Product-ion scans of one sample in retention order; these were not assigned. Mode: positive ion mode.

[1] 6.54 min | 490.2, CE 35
148.1 (100), 309.8 (6), 327.6 (4), 325.1 (4)

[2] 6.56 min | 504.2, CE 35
162.1 (100), 144.1 (6)

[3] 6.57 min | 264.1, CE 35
246.1 (100), 228.0 (22), 200.1 (4)

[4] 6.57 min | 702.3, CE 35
680.0 (100), 494.1 (69), 612.6 (22)

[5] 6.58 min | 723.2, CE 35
666.5 (100), 561.2 (55), 680.9 (45), 219.3 (40), 605.3 (40), 591.7 (37), 514.6 (30), 713.9 (23), 523.2 (9)

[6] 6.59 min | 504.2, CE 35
162.2 (100), 144.2 (4)

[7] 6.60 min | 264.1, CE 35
246.0 (100), 228.1 (21), 200.2 (4)

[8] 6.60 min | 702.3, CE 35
685.4 (100), 530.9 (66), 388.3 (62), 684.2 (61), 510.0 (59), 503.2 (36), 629.5 (30), 512.2 (27), 395.6 (26), 666.4 (20)

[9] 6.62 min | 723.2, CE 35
704.5 (100), 679.9 (93), 663.2 (45), 705.5 (35), 625.4 (35), 484.4 (32), 469.4 (28), 497.3 (24), 694.3 (16), 219.4 (11)

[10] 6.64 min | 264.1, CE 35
246.1 (100), 228.0 (29), 245.2 (14), 200.1 (7)

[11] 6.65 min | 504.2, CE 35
162.1 (100), 487.6 (10), 485.8 (10), 486.4 (8), 389.4 (6), 388.4 (5), 378.4 (5), 442.3 (5), 383.0 (4), 448.3 (4)

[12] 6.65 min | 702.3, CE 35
539.9 (100), 474.1 (60), 684.5 (37), 222.3 (29), 582.3 (27), 438.0 (23), 434.2 (19), 271.0 (13), 685.7 (8), 429.4 (7)

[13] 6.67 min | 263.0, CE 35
245.1 (100), 227.0 (22), 134.2 (16), 228.2 (12), 203.1 (9), 185.1 (8), 217.1 (7), 148.2 (6), 246.1 (4)

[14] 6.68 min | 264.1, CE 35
246.0 (100), 228.0 (25), 200.2 (12), 218.0 (5), 229.1 (4)

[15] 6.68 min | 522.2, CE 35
324.8 (100), 342.9 (84), 504.8 (46), 486.8 (41), 376.4 (32), 504.1 (30), 424.0 (27), 253.2 (17), 416.2 (16), 506.0 (12)

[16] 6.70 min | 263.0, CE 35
245.0 (100), 227.1 (20), 185.1 (12), 134.0 (11), 228.0 (11), 203.1 (10), 148.1 (7), 130.1 (5), 217.1 (4), 246.2 (4)

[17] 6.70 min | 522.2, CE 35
504.6 (100), 324.8 (83), 342.9 (38), 503.8 (36), 258.1 (30), 486.3 (20), 319.2 (19), 463.1 (18), 375.2 (16), 288.9 (15)

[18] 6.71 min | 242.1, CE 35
224.1 (100), 198.1 (51), 225.1 (28), 180.1 (24), 207.0 (16), 189.1 (11), 110.2 (10), 156.2 (9), 152.1 (8), 206.1 (4)

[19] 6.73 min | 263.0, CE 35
245.1 (100), 227.1 (33), 228.1 (17), 217.1 (15), 185.2 (13), 147.1 (12), 148.1 (11), 130.1 (10), 134.2 (10), 203.0 (9)

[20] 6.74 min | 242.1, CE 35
224.1 (100), 198.1 (42), 224.9 (40), 180.2 (19), 189.0 (15), 207.0 (10), 156.2 (10), 110.2 (9), 152.2 (8), 206.4 (6)

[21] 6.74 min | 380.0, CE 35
311.9 (100)

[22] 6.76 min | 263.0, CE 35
245.1 (100), 227.0 (32), 147.2 (21), 217.0 (15), 134.1 (12), 129.3 (12), 228.2 (11), 130.2 (11), 185.1 (10), 199.1 (9)

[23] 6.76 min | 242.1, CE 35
224.0 (100), 198.1 (41), 225.0 (38), 180.1 (15), 189.1 (14), 207.0 (14), 152.2 (8), 110.2 (8), 156.1 (7), 206.2 (4)

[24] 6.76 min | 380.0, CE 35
311.9 (100)

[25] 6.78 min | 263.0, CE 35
245.1 (100), 227.0 (32), 147.2 (26), 217.1 (25), 130.2 (17), 228.1 (13), 209.0 (8), 148.1 (7), 134.2 (7), 129.2 (5)

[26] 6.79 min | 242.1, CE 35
224.1 (100), 224.9 (50), 198.1 (23), 206.8 (17), 189.1 (16), 180.2 (11), 110.1 (4), 152.2 (4), 156.2 (4)

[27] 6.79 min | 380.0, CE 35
312.0 (100)

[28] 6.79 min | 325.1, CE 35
268.2 (100), 269.3 (31), 288.9 (10), 306.9 (6), 212.1 (5), 271.0 (3)

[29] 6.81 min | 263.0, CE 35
245.1 (100), 227.1 (28), 217.2 (23), 147.1 (19), 228.2 (13), 130.2 (12), 148.2 (7), 203.1 (6), 185.2 (5), 84.0 (3)

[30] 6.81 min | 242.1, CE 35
224.1 (100), 198.2 (57), 225.0 (43), 180.2 (25), 189.0 (17), 110.1 (14), 152.1 (12), 156.1 (10), 207.1 (10), 206.4 (5)

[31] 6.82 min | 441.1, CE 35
423.6 (100), 312.1 (68), 343.9 (37), 350.9 (17), 301.9 (11), 422.5 (10), 380.9 (8), 320.7 (6), 247.0 (4), 251.9 (4)

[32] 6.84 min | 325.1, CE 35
268.1 (100), 269.2 (13), 212.2 (3)

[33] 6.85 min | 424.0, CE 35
343.8 (100), 407.4 (91), 243.1 (55)

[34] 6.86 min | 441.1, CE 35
377.0 (100), 312.1 (86), 179.3 (76), 292.3 (37), 423.4 (21), 325.1 (16), 365.7 (16), 344.1 (15), 241.2 (15), 343.3 (14)

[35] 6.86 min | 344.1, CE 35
182.0 (100), 118.2 (31), 311.1 (14), 132.1 (9)

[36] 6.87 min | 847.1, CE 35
596.0 (100), 368.0 (74), 526.3 (69), 716.6 (59), 757.4 (43), 812.4 (38), 339.3 (37), 561.3 (33), 702.2 (27), 290.4 (24)

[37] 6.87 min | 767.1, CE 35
608.2 (100), 713.6 (98), 380.0 (82), 508.2 (53), 484.1 (46), 602.2 (45), 346.4 (41), 459.4 (38), 510.1 (26), 344.3 (21)

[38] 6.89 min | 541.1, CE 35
343.9 (100), 460.5 (69), 209.9 (29), 343.2 (22), 378.7 (20), 461.1 (14), 374.3 (5), 320.1 (5), 311.1 (4), 226.4 (3)

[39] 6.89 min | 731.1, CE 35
308.1 (100), 650.9 (52), 650.2 (24), 290.4 (5), 539.8 (3)

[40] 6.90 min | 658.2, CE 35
477.7 (100), 640.2 (79), 526.8 (78), 185.3 (65), 384.4 (39), 450.5 (25), 303.4 (18), 449.4 (14)

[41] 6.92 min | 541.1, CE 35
343.9 (100), 460.6 (93), 424.1 (41), 182.2 (32), 524.6 (23), 369.1 (18), 365.2 (16), 358.0 (14), 443.2 (12), 349.0 (10)

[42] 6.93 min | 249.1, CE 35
118.1 (100), 72.2 (4)

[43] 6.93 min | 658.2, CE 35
640.5 (100), 474.0 (56), 437.4 (51), 466.0 (40), 626.7 (36), 482.0 (33), 244.3 (32), 483.3 (30), 614.5 (29), 478.0 (29)

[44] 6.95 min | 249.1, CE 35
118.2 (100)

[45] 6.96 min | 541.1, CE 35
460.8 (100), 343.7 (78), 523.2 (56), 344.5 (38), 298.6 (24), 182.1 (23), 504.7 (22), 484.2 (21), 465.8 (20), 479.1 (12)

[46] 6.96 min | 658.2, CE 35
477.9 (100), 477.3 (16), 483.0 (15), 482.3 (9), 467.3 (9), 526.3 (8), 444.8 (7), 598.4 (6), 449.2 (5), 596.4 (4)

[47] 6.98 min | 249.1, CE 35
118.1 (100), 173.1 (7), 72.2 (3)

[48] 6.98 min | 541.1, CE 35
460.8 (100), 339.3 (69), 344.1 (50), 427.3 (26), 522.6 (21), 523.2 (18), 526.0 (15), 491.3 (15), 318.3 (14), 481.2 (13)

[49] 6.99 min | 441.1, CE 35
377.2 (100), 423.0 (47), 423.8 (26), 366.1 (21), 307.0 (18), 344.0 (14), 312.2 (12), 302.2 (11), 263.0 (10), 179.0 (9)

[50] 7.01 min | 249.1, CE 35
118.1 (100), 173.1 (11), 115.0 (3)

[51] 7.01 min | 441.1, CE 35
377.1 (100), 423.3 (52), 307.0 (33), 343.9 (25), 312.1 (20), 366.1 (19), 424.0 (18), 302.1 (16), 179.1 (14), 358.9 (12)

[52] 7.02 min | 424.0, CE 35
295.2 (100), 349.2 (66), 290.1 (51), 406.1 (50), 277.1 (48), 348.2 (46), 292.8 (44), 308.2 (39), 259.1 (33), 306.9 (29)

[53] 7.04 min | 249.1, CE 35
118.2 (100), 173.0 (20), 115.0 (7), 117.2 (4), 231.0 (4), 72.2 (3)

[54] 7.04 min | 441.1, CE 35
377.1 (100), 423.2 (48), 307.1 (35), 343.6 (16), 366.1 (14), 359.0 (13), 263.2 (11), 312.1 (11), 380.9 (9), 227.1 (5)

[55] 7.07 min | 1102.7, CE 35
665.2 (100), 666.4 (79), 1084.6 (40), 647.3 (33), 648.4 (27), 485.3 (27), 1083.5 (22), 486.3 (19), 1044.4 (15), 1043.5 (13)

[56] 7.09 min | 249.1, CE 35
118.2 (100), 173.1 (47), 115.0 (16), 231.0 (7), 117.1 (7), 175.0 (5)

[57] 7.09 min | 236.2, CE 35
86.1 (100), 87.1 (53)

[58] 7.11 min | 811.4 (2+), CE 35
737.0 (100), 736.3 (63), 680.5 (44), 679.8 (30), 788.1 (22), 666.1 (20), 1164.5 (18), 1165.5 (16), 793.5 (12), 723.1 (11)

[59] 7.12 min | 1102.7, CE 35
665.3 (100), 666.3 (78), 1084.5 (50), 485.3 (29), 1044.5 (27), 648.4 (22), 647.2 (21), 486.2 (14), 892.5 (14), 607.2 (11)

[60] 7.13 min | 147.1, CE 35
130.1 (100)

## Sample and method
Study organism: Brassica oleracea var. capitata
Mass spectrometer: LTQ-FT (Thermo Fisher Scientific)
This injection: tissue: leaf; treatment: 6t compost; cultivar: YR Seisyun; organism: Brassica oleracea var. capitata
Title: Effect of compost for cabbage metabolites
